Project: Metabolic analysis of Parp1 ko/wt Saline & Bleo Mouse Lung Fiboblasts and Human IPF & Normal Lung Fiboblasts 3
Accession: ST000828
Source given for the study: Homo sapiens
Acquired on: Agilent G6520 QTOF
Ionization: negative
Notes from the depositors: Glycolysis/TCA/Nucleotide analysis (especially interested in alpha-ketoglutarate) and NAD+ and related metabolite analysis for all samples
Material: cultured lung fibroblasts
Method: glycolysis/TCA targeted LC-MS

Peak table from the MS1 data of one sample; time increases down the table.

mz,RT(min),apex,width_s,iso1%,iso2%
138.020,3.99,5.9e2,14,-,-
726.513,3.99,4.9e2,39,-,-
197.809,4.01,5.7e2,7,-,-
865.999,4.01,5.4e2,11,-,-
390.829,4.01,5.0e2,12,-,-
113.020,4.03,7.6e2,120,-,-
828.989,4.03,6.1e2,29,-,-
1176.225,4.03,6.0e2,19,-,-
174.987,4.04,1.0e3,9,-,-
210.929,4.04,7.1e2,6,-,-
112.985,4.04,5.0e2,16,-,-
725.515,4.06,7.9e2,13,-,-
724.489,4.06,7.0e2,41,-,-
277.045,4.06,6.9e2,19,-,-
347.089,4.06,6.4e2,25,-,-
195.810,4.06,5.5e2,66,-,-
481.958,4.06,5.1e2,13,-,-
192.956,4.06,5.0e2,23,-,-
242.220,4.07,4.9e2,12,-,-
711.472,4.09,5.2e2,29,69,-
158.081,4.09,5.0e2,19,-,-
381.248,4.11,6.9e2,15,-,-
299.001,4.12,8.7e2,21,-,-
858.974,4.12,6.4e2,53,-,-
185.153,4.12,6.0e2,12,-,-
177.037,4.14,9.5e2,14,-,-
277.143,4.14,9.4e2,12,-,-
999.018,4.14,8.7e2,86,-,-
709.941,4.14,6.0e2,53,-,-
249.146,4.16,9.0e2,9,-,-
509.348,4.16,8.2e2,14,-,-
152.930,4.16,6.4e2,6,-,-
481.964,4.16,5.9e2,51,-,-
230.986,4.16,5.5e2,18,-,-
1036.073,4.16,5.2e2,14,-,-
321.234,4.16,5.1e2,9,-,-
249.151,4.17,9.6e2,10,-,-
365.267,4.17,5.9e2,8,-,-
171.101,4.19,8.8e2,9,-,-
250.145,4.19,5.9e2,7,-,-
884.014,4.21,7.4e2,8,-,-
174.989,4.22,9.0e2,22,-,-
130.087,4.22,8.5e2,41,-,-
225.081,4.22,6.2e2,14,-,-
325.010,4.22,5.7e2,6,-,-
713.493,4.22,5.4e2,18,-,-
211.063,4.24,7.8e2,20,-,-
151.055,4.24,5.6e2,12,-,-
270.250,4.26,7.1e2,12,-,-
177.040,4.26,6.6e2,9,-,-
330.918,4.26,5.4e2,9,-,-
276.052,4.26,5.2e2,16,-,-
250.040,4.27,9.3e2,63,-,-
223.021,4.29,7.6e2,19,-,-
151.051,4.29,7.4e2,11,-,-
303.233,4.29,7.0e2,8,-,-
968.996,4.29,5.2e2,17,-,-
469.942,4.31,4.9e2,31,-,-
258.919,4.32,8.4e2,47,-,-
181.005,4.32,6.7e2,11,-,-
723.490,4.32,5.6e2,21,-,-
388.817,4.32,5.0e2,7,-,-
298.998,4.34,8.2e2,32,-,-
265.145,4.34,6.5e2,28,-,-
142.020,4.34,5.5e2,8,-,-
271.158,4.34,5.4e2,14,-,-
251.093,4.34,5.3e2,11,-,-
171.099,4.36,9.0e2,11,-,-
435.085,4.36,8.5e2,12,-,-
421.223,4.36,5.8e2,16,-,-
340.991,4.37,6.1e2,12,-,-
417.068,4.37,5.9e2,6,-,-
262.061,4.39,7.7e2,74,-,-
481.962,4.39,7.0e2,22,-,-
286.096,4.39,6.4e2,7,-,-
1006.962,4.39,6.4e2,8,-,-
329.090,4.39,5.3e2,18,-,-
242.215,4.39,5.1e2,9,-,-
339.032,4.41,6.7e2,12,-,-
279.227,4.41,5.8e2,10,-,-
724.481,4.42,6.5e2,10,80,-
181.001,4.42,5.4e2,8,-,-
1080.011,4.44,6.2e2,55,-,-
210.931,4.44,5.4e2,7,-,-
286.102,4.44,5.4e2,10,-,-
1010.024,4.44,4.9e2,20,-,-
277.045,4.46,6.3e2,10,-,-
347.086,4.46,4.9e2,21,-,-
828.990,4.47,7.6e2,34,-,-
152.932,4.47,6.5e2,22,-,-
388.126,4.47,5.6e2,8,-,-
177.039,4.49,6.5e2,11,-,-
725.987,4.49,5.0e2,9,-,-
351.220,4.51,1.1e3,12,-,-
195.032,4.52,7.1e2,17,-,-
276.049,4.52,5.9e2,12,-,-
151.051,4.52,5.6e2,8,-,-
347.008,4.54,6.7e2,14,-,-
1046.009,4.56,9.9e2,46,-,-
984.985,4.56,5.6e2,12,-,-
249.157,4.56,5.3e2,12,-,-
305.018,4.57,8.9e2,25,-,-
225.079,4.57,7.0e2,21,-,-
223.018,4.57,7.0e2,12,-,-
1036.065,4.57,6.1e2,32,-,-
129.092,4.59,1.1e3,10,-,-
181.001,4.59,7.2e2,7,-,-
603.955,4.59,6.4e2,11,-,-
94.924,4.59,5.9e2,37,-,-
726.517,4.59,4.9e2,23,-,-
329.094,4.61,5.4e2,6,-,-
185.155,4.61,5.2e2,11,-,-
183.003,4.62,8.9e2,22,-,-
211.064,4.62,7.3e2,28,-,-
215.034,4.62,5.5e2,8,-,-
115.041,4.62,5.0e2,9,-,-
303.232,4.64,5.8e2,8,-,-
271.084,4.65,9.8e2,34,-,-
176.988,4.69,9.9e2,39,-,-
177.037,4.69,7.3e2,7,-,-
285.264,4.69,6.3e2,11,-,-
387.016,4.69,6.0e2,8,-,-
322.963,4.69,5.4e2,9,-,-
377.081,4.69,5.0e2,12,-,-
152.935,4.70,6.3e2,15,-,-
435.082,4.72,8.4e2,52,-,-
185.154,4.72,6.3e2,24,-,-
187.096,4.72,6.0e2,6,-,-
723.975,4.72,4.9e2,24,-,-
138.019,4.74,6.7e2,20,-,-
329.095,4.74,6.6e2,6,-,-
223.022,4.75,9.6e2,19,-,-
417.070,4.75,6.9e2,6,-,-
725.510,4.75,6.0e2,18,-,-
935.967,4.77,1.0e3,5,-,-
357.930,4.77,9.1e2,53,-,-
347.011,4.77,8.1e2,13,-,-
423.090,4.77,6.4e2,23,-,-
481.959,4.77,6.4e2,7,-,-
277.048,4.77,6.2e2,32,-,-
311.165,4.79,6.3e2,16,-,-
265.145,4.80,7.9e2,32,-,-
151.051,4.80,6.2e2,19,-,-
116.073,4.80,5.2e2,33,-,-
1010.026,4.80,5.0e2,26,-,-
269.244,4.82,9.5e2,12,-,-
250.038,4.82,8.3e2,28,-,-
724.488,4.82,5.7e2,43,-,-
285.270,4.82,4.9e2,6,-,-
299.005,4.84,8.4e2,16,-,-
1005.010,4.84,4.9e2,71,-,-
1006.980,4.85,5.5e2,61,-,-
210.930,4.87,6.7e2,22,-,-
271.157,4.92,5.7e2,9,-,-
303.233,4.94,5.4e2,11,-,-
481.964,4.95,5.7e2,58,-,-
130.085,4.97,6.8e2,11,-,-
211.063,4.97,5.6e2,14,-,-
213.184,4.99,6.5e2,28,-,-
999.009,4.99,6.0e2,9,-,-
152.934,5.00,9.3e2,8,-,-
388.132,5.00,7.0e2,42,-,-
282.251,5.00,5.1e2,17,-,-
181.003,5.02,5.9e2,19,-,-
195.029,5.02,5.7e2,5,-,-
303.231,5.02,5.4e2,15,-,-
603.959,5.04,9.0e2,17,-,-
347.006,5.04,8.8e2,6,-,-
152.930,5.04,8.0e2,27,-,-
158.123,5.04,5.3e2,14,-,-
603.952,5.07,8.6e2,15,-,-
305.248,5.07,8.1e2,45,-,-
316.061,5.09,9.3e2,10,-,-
298.999,5.09,8.5e2,17,-,-
347.012,5.09,7.7e2,7,-,-
279.231,5.09,5.4e2,11,-,-
347.090,5.09,5.3e2,15,-,-
176.988,5.10,1.1e3,21,-,-
225.081,5.10,7.7e2,25,-,-
968.994,5.10,5.8e2,10,-,-
249.973,5.12,5.2e2,19,-,-
305.018,5.14,9.6e2,30,-,-
209.069,5.14,8.1e2,40,-,-
423.086,5.14,7.5e2,6,-,-
211.066,5.14,6.8e2,10,-,-
299.256,5.14,5.6e2,17,-,-
151.049,5.17,6.5e2,21,-,-
299.002,5.19,1.0e3,38,-,-
192.956,5.19,7.6e2,6,-,-
130.091,5.19,5.8e2,8,-,-
1036.061,5.19,5.5e2,22,-,-
242.178,5.19,5.3e2,7,-,-
197.807,5.20,6.5e2,63,-,-
286.105,5.20,6.2e2,7,-,-
388.815,5.20,5.0e2,11,-,-
183.003,5.24,8.9e2,22,-,-
276.048,5.24,8.7e2,43,-,-
994.035,5.25,5.9e2,13,-,-
437.101,5.25,5.0e2,27,-,-
225.076,5.27,7.4e2,16,-,-
340.988,5.27,6.4e2,11,-,-
725.517,5.27,5.7e2,20,-,-
347.006,5.30,5.7e2,11,-,-
709.939,5.32,6.9e2,39,-,-
347.011,5.32,6.5e2,11,-,-
1005.000,5.32,5.0e2,10,-,-
277.051,5.32,4.9e2,7,-,-
960.971,5.32,4.9e2,21,-,-
195.811,5.33,5.7e2,16,-,-
286.103,5.37,8.5e2,25,-,-
185.153,5.37,5.9e2,30,-,-
330.917,5.37,5.3e2,11,-,-
807.983,5.38,1.0e3,9,-,-
757.978,5.38,6.5e2,35,-,-
183.007,5.42,6.1e2,17,-,-
265.148,5.42,6.1e2,14,-,-
303.232,5.43,7.4e2,14,-,-
388.130,5.45,7.6e2,98,-,-
1010.020,5.45,6.1e2,56,-,-
724.488,5.45,5.4e2,8,-,-
249.972,5.45,5.0e2,7,-,-
157.085,5.45,5.0e2,15,-,-
130.088,5.48,8.9e2,22,-,-
183.004,5.48,8.3e2,13,-,-
242.172,5.48,7.8e2,6,-,-
210.929,5.48,5.6e2,23,-,-
897.026,5.50,5.8e2,8,-,-
727.540,5.50,5.1e2,12,-,-
138.020,5.52,7.2e2,20,-,-
112.985,5.53,8.1e2,26,-,-
435.078,5.53,6.3e2,12,-,-
999.014,5.53,6.1e2,14,-,-
68.995,5.53,6.0e2,12,-,-
276.044,5.55,6.0e2,11,-,-
223.021,5.57,7.9e2,13,-,-
152.933,5.57,7.4e2,12,-,-
330.915,5.57,6.0e2,14,-,-
985.006,5.58,6.5e2,11,-,-
115.038,5.58,5.8e2,38,-,-
277.049,5.60,6.6e2,18,-,-
858.975,5.60,6.3e2,71,-,-
116.075,5.60,5.1e2,8,-,-
232.924,5.60,4.9e2,15,-,-
417.071,5.62,1.0e3,36,-,-
796.016,5.62,6.7e2,9,-,-
211.065,5.62,5.7e2,9,-,-
177.040,5.63,9.4e2,29,-,-
724.483,5.63,6.1e2,18,-,-
181.002,5.65,8.5e2,7,-,-
195.809,5.65,5.6e2,35,-,-
118.970,5.68,6.3e2,16,-,-
279.232,5.70,5.6e2,36,-,-
305.017,5.72,9.2e2,42,-,-
994.027,5.72,7.6e2,47,-,-
265.145,5.72,7.2e2,24,-,-
999.005,5.72,7.1e2,7,-,-
258.923,5.72,7.1e2,12,-,-
347.008,5.72,5.8e2,18,-,-
269.248,5.73,8.3e2,6,-,-
969.002,5.73,7.3e2,54,-,-
195.035,5.73,5.4e2,17,-,-
271.084,5.75,1.0e3,69,-,-
884.007,5.80,8.2e2,47,-,-
423.092,5.80,7.7e2,38,-,-
209.069,5.82,9.1e2,36,-,-
984.990,5.82,5.8e2,13,-,-
757.982,5.85,7.0e2,12,-,-
347.090,5.85,5.2e2,7,-,-
269.246,5.88,8.0e2,15,-,-
725.512,5.88,5.7e2,14,-,-
129.089,5.90,1.0e3,9,-,-
1031.010,5.90,8.1e2,33,-,-
481.959,5.90,5.6e2,10,-,-
185.155,5.91,7.1e2,8,-,-
330.919,5.91,5.6e2,12,-,-
1036.069,5.91,5.1e2,36,-,-
223.023,5.93,1.1e3,18,-,-
329.092,5.93,7.5e2,32,-,-
450.103,5.93,5.3e2,6,-,-
181.008,5.95,6.1e2,7,-,-
311.167,5.96,8.2e2,63,-,-
423.088,5.96,6.6e2,10,-,-
724.487,5.96,6.1e2,29,-,-
994.020,5.96,6.0e2,10,-,-
151.051,5.96,5.9e2,5,-,-
130.088,5.98,6.2e2,21,-,-
158.125,5.98,4.9e2,16,-,-
211.064,6.00,7.6e2,10,-,-
999.019,6.01,9.9e2,45,-,-
1176.234,6.01,8.6e2,33,-,-
113.021,6.01,8.0e2,28,-,-
347.009,6.01,7.4e2,16,-,-
305.246,6.01,7.2e2,42,-,-
242.211,6.01,5.9e2,7,-,-
1005.012,6.01,5.5e2,20,-,-
429.000,6.01,5.0e2,8,-,-
963.002,6.01,4.8e2,5,-,-
469.944,6.03,6.6e2,8,-,-
279.230,6.03,5.3e2,20,-,-
181.004,6.03,5.1e2,19,-,-
347.085,6.05,4.9e2,15,-,-
357.930,6.06,8.9e2,66,-,-
1046.011,6.06,6.3e2,13,-,-
449.095,6.06,5.9e2,16,-,-
357.934,6.08,7.4e2,6,-,-
345.007,6.08,5.3e2,9,-,-
305.020,6.10,8.0e2,17,-,-
130.992,6.11,5.8e2,35,-,-
339.026,6.11,4.9e2,9,-,-
138.018,6.13,1.0e3,24,-,-
174.992,6.13,8.9e2,28,-,-
347.006,6.13,6.4e2,9,-,-
437.106,6.15,4.9e2,24,-,-
303.230,6.16,6.5e2,64,-,-
258.920,6.18,7.3e2,25,-,-
265.147,6.18,6.8e2,42,-,-
725.512,6.18,6.4e2,53,-,-
984.993,6.18,5.8e2,10,-,-
1036.053,6.18,5.0e2,9,-,-
330.919,6.20,6.0e2,11,-,-
316.062,6.21,9.1e2,66,-,-
968.999,6.21,5.7e2,25,-,-
150.937,6.23,5.9e2,11,-,-
192.957,6.23,5.9e2,30,-,-
209.069,6.25,7.6e2,18,-,-
187.094,6.25,5.1e2,10,-,-
299.002,6.26,9.0e2,54,-,-
305.249,6.26,7.4e2,23,-,-
417.073,6.31,8.2e2,35,-,-
277.046,6.31,5.8e2,28,-,-
197.058,6.31,5.8e2,13,-,-
251.035,6.31,5.3e2,10,-,-
208.931,6.33,1.0e3,10,-,-
828.988,6.33,6.9e2,62,-,-
201.038,6.33,5.0e2,9,-,-
152.933,6.35,8.6e2,44,-,-
435.080,6.35,7.2e2,23,-,-
211.063,6.36,9.1e2,12,-,-
195.032,6.36,6.8e2,18,-,-
347.082,6.36,5.6e2,7,-,-
339.024,6.36,5.2e2,6,-,-
242.174,6.38,8.1e2,46,-,-
347.011,6.40,6.5e2,41,-,-
115.039,6.40,5.3e2,17,-,-
276.049,6.41,7.9e2,45,-,-
330.914,6.41,5.0e2,19,-,-
253.219,6.43,9.7e2,9,-,-
183.004,6.43,8.6e2,75,-,-
316.065,6.43,7.2e2,9,-,-
269.244,6.43,6.5e2,7,-,-
129.051,6.43,5.2e2,10,-,-
235.178,6.44,1.0e3,66,-,-
262.064,6.44,7.4e2,6,-,-
177.040,6.46,9.0e2,28,-,-
225.076,6.46,6.9e2,10,-,-
199.171,6.46,6.8e2,8,-,-
210.932,6.48,6.8e2,10,-,-
347.086,6.48,6.6e2,37,-,-
305.018,6.51,8.8e2,36,-,-
223.019,6.53,7.5e2,29,-,-
185.152,6.53,5.4e2,14,-,-
210.930,6.56,6.3e2,21,-,-
137.891,6.58,8.2e2,46,-,-
223.024,6.58,7.6e2,11,-,-
130.086,6.58,5.5e2,15,-,-
181.003,6.58,5.2e2,7,-,-
271.085,6.61,1.0e3,51,-,-
235.178,6.63,7.5e2,18,-,-
293.176,6.63,6.1e2,31,-,-
130.088,6.64,8.3e2,18,-,-
195.029,6.64,6.4e2,8,-,-
277.050,6.64,6.3e2,12,-,-
265.145,6.64,5.6e2,5,-,-
152.930,6.66,7.8e2,9,-,-
982.290,6.66,7.5e2,13,-,-
187.097,6.68,6.0e2,27,-,-
269.248,6.69,9.0e2,46,-,-
280.978,6.69,5.6e2,16,-,-
707.993,6.69,5.2e2,11,-,-
286.105,6.69,5.0e2,7,-,-
380.994,6.71,5.8e2,6,-,-
449.097,6.71,5.3e2,7,-,-
330.920,6.71,5.2e2,14,-,-
174.990,6.73,9.0e2,30,-,-
1034.990,6.76,8.3e2,96,-,-
305.244,6.76,5.5e2,12,-,-
969.003,6.76,5.4e2,10,-,-
388.136,6.76,5.2e2,13,-,-
250.038,6.78,9.8e2,58,-,-
305.023,6.78,8.3e2,8,-,-
340.998,6.78,6.7e2,8,-,-
209.066,6.78,6.4e2,14,-,-
195.811,6.78,5.6e2,17,-,-
858.976,6.83,7.2e2,96,-,-
985.008,6.83,6.0e2,26,-,-
481.958,6.83,5.6e2,22,-,-
138.018,6.84,7.8e2,9,-,-
1006.978,6.84,5.9e2,38,-,-
177.040,6.86,9.2e2,26,-,-
113.024,6.86,6.4e2,4,-,-
